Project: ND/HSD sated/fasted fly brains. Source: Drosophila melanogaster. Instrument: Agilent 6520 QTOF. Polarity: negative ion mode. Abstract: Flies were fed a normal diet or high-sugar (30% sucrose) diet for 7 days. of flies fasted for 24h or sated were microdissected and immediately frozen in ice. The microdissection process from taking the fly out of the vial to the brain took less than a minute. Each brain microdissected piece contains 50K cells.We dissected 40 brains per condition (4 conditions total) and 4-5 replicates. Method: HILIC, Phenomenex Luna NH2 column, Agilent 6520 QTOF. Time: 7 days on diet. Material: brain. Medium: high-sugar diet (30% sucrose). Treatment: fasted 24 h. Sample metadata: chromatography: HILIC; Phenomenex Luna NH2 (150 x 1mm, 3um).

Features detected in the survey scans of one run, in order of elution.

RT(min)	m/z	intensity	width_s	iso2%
27.26	358.878	9.2e2	8	-
27.26	432.830	7.0e2	9	-
27.26	340.892	6.7e2	15	-
27.28	295.887	7.5e2	15	-
27.29	174.058	1.1e3	21	-
27.29	225.510	9.9e2	6	-
27.29	320.884	9.8e2	15	-
27.29	595.810	8.6e2	4	-
27.29	330.982	7.8e2	10	-
27.29	543.848	6.5e2	38	-
27.31	544.846	9.0e2	56	46
27.31	380.969	8.4e2	8	-
27.33	208.070	1.3e3	25	-
27.33	914.390	7.0e2	13	-
27.36	281.250	1.4e3	22	-
27.36	212.917	8.7e2	7	-
27.36	171.139	6.8e2	43	-
27.38	356.992	1.1e3	16	-
27.38	256.236	6.5e2	26	-
27.39	416.872	1.6e3	28	-
27.39	260.917	1.4e3	7	-
27.39	934.081	9.2e2	16	-
27.39	431.833	8.6e2	18	-
27.41	314.902	1.3e3	9	-
27.41	773.438	9.6e2	8	-
27.41	253.020	8.6e2	37	-
27.41	825.402	8.2e2	10	-
27.41	669.446	7.0e2	8	-
27.41	177.039	6.8e2	32	-
27.41	521.844	6.4e2	18	-
27.43	851.418	1.5e3	10	-
27.43	933.074	9.0e2	12	-
27.43	374.857	8.5e2	61	-
27.43	640.778	7.9e2	17	-
27.43	358.883	6.9e2	7	-
27.43	199.171	6.5e2	26	-
27.44	413.874	1.8e3	6	-
27.44	782.487	7.0e2	19	-
27.46	775.458	9.6e2	9	-
27.46	285.094	8.0e2	9	-
27.48	682.789	1.5e3	101	-
27.48	827.418	1.2e3	10	-
27.48	671.464	1.1e3	10	-
27.48	150.938	7.5e2	13	-
27.48	227.202	7.2e2	18	-
27.48	434.964	6.5e2	10	-
27.49	260.919	1.2e3	121	-
27.49	354.956	1.2e3	22	-
27.49	253.023	9.7e2	27	-
27.49	644.499	9.0e2	9	-
27.49	559.807	7.1e2	31	-
27.51	855.448	1.5e3	13	-
27.51	353.857	1.3e3	38	-
27.51	293.177	9.3e2	34	-
27.51	176.930	8.8e2	15	-
27.51	213.012	6.9e2	17	-
27.53	699.495	1.1e3	12	-
27.53	435.083	1.1e3	31	-
27.53	595.808	9.1e2	12	-
27.53	673.481	8.4e2	11	-
27.54	786.758	6.4e2	36	-
27.56	475.303	1.2e3	13	-
27.56	372.866	1.2e3	53	-
27.56	332.913	7.3e2	10	-
27.58	631.253	1.2e3	10	-
27.58	364.890	1.2e3	110	-
27.58	314.902	9.6e2	6	-
27.58	275.883	7.1e2	4	-
27.59	632.252	8.2e2	7	-
27.59	553.274	7.3e2	7	-
27.59	614.784	6.8e2	22	-
27.59	431.835	6.7e2	22	-
27.61	681.793	9.2e2	28	-
27.61	551.818	7.9e2	51	-
27.61	115.076	7.0e2	13	-
27.63	635.286	9.1e2	6	-
27.63	198.999	6.9e2	38	-
27.63	706.988	6.8e2	12	-
27.64	613.786	7.5e2	71	-
27.66	380.904	1.8e3	16	-
27.66	311.906	1.5e3	36	-
27.66	726.788	7.2e2	29	-
27.66	345.012	6.6e2	9	-
27.68	516.800	8.8e2	13	-
27.69	340.894	7.2e2	15	-
27.69	742.537	6.7e2	14	-
27.71	716.758	6.8e2	16	-
27.73	259.920	1.8e3	7	-
27.73	380.907	1.7e3	86	-
27.73	416.875	1.5e3	41	-
27.73	150.940	8.9e2	36	-
27.73	312.980	7.2e2	9	-
27.73	838.747	7.1e2	37	-
27.74	208.072	1.1e3	11	-
27.74	760.773	1.1e3	7	-
27.74	209.933	1.0e3	11	-
27.74	684.791	7.0e2	36	-
27.74	621.828	6.9e2	10	-
27.74	864.741	6.9e2	14	-
27.76	196.904	1.6e3	49	-
27.78	285.048	1.0e3	26	-
27.78	640.783	7.7e2	65	-
27.78	319.888	7.1e2	30	-
27.78	672.757	6.9e2	50	-
27.79	120.040	9.5e2	6	-
27.79	212.914	8.5e2	24	-
27.79	356.844	7.0e2	7	-
27.81	314.904	1.2e3	22	-
27.81	432.830	6.7e2	14	-
27.83	537.810	9.5e2	16	-
27.83	655.788	8.6e2	7	-
27.83	597.818	8.0e2	21	-
27.83	272.879	7.5e2	10	-
27.84	595.790	1.2e3	7	-
27.84	431.838	6.9e2	7	-
27.84	623.826	6.4e2	16	-
27.86	455.835	1.9e3	153	-
27.86	416.871	1.4e3	22	-
27.86	596.802	1.0e3	8	-
27.86	684.780	6.5e2	12	-
27.88	413.823	1.3e3	11	-
27.88	176.932	7.8e2	32	-
27.89	516.808	1.0e3	9	-
27.89	734.770	7.6e2	38	-
27.89	253.024	7.1e2	11	-
27.91	259.921	1.6e3	103	-
27.91	208.069	1.4e3	34	-
27.91	354.953	8.2e2	11	-
27.91	366.889	7.9e2	30	-
27.91	672.754	6.7e2	39	-
27.91	561.812	6.7e2	15	-
27.93	596.814	1.2e3	28	-
27.93	173.076	1.1e3	86	-
27.93	630.795	9.2e2	9	-
27.94	520.851	1.6e3	15	-
27.94	431.831	7.9e2	9	-
27.94	797.954	7.1e2	14	-
27.94	276.929	6.8e2	26	-
27.96	330.913	1.4e3	4	-
27.96	550.766	8.0e2	58	-
27.96	358.879	7.7e2	50	-
27.96	459.829	6.7e2	27	-
27.98	320.886	7.3e2	26	-
27.98	330.849	7.0e2	12	-
27.98	681.787	7.0e2	21	-
27.98	761.768	6.6e2	77	-
27.99	291.084	1.1e3	41	-
27.99	983.997	1.1e3	49	-
27.99	312.984	7.0e2	11	-
27.99	332.913	6.9e2	29	-
27.99	174.059	6.6e2	13	-
28.01	208.067	1.1e3	4	-
28.01	811.966	8.1e2	24	-
28.01	726.788	7.5e2	32	-
28.01	275.883	7.2e2	6	-
28.01	150.936	6.7e2	15	-
28.04	516.808	8.0e2	11	-
28.06	710.472	1.8e3	125	-
28.06	285.098	1.2e3	38	-
28.06	595.783	1.0e3	11	-
28.06	314.907	9.7e2	7	-
28.06	380.969	7.0e2	15	-
28.08	192.903	1.6e3	35	-
28.08	330.917	1.0e3	28	-
28.08	810.964	1.0e3	53	-
28.09	259.919	1.2e3	7	-
28.09	797.455	8.7e2	29	-
28.11	697.472	9.5e2	41	-
28.11	287.914	8.3e2	17	-
28.13	214.914	1.2e3	27	-
28.14	811.466	1.1e3	22	-
28.14	171.137	8.6e2	18	-
28.14	551.815	8.0e2	18	-
28.16	253.022	8.1e2	13	-
28.18	711.979	6.6e2	17	-
28.19	235.184	1.0e3	19	-
28.19	559.808	7.2e2	24	-
28.24	700.795	7.7e2	34	-
28.24	621.824	7.5e2	106	-
28.24	623.821	7.2e2	36	-
28.24	807.995	6.9e2	30	-
28.26	364.886	9.3e2	8	-
28.26	272.880	9.2e2	25	-
28.28	364.145	1.5e3	10	-
28.28	413.870	1.4e3	14	-
28.28	413.824	1.3e3	10	-
28.28	810.463	1.2e3	114	-
28.28	537.805	8.1e2	93	-
28.28	254.905	7.8e2	24	-
28.29	937.482	7.0e2	16	-
28.31	192.901	1.2e3	7	-
28.31	150.936	8.0e2	14	-
28.31	380.968	7.6e2	7	-
28.31	468.244	7.5e2	10	-
28.33	468.237	6.8e2	15	-
28.36	811.471	8.3e2	30	-
28.36	595.776	7.7e2	12	-
28.36	551.818	7.3e2	15	-
28.39	285.097	1.1e3	10	-
28.39	596.807	1.1e3	12	-
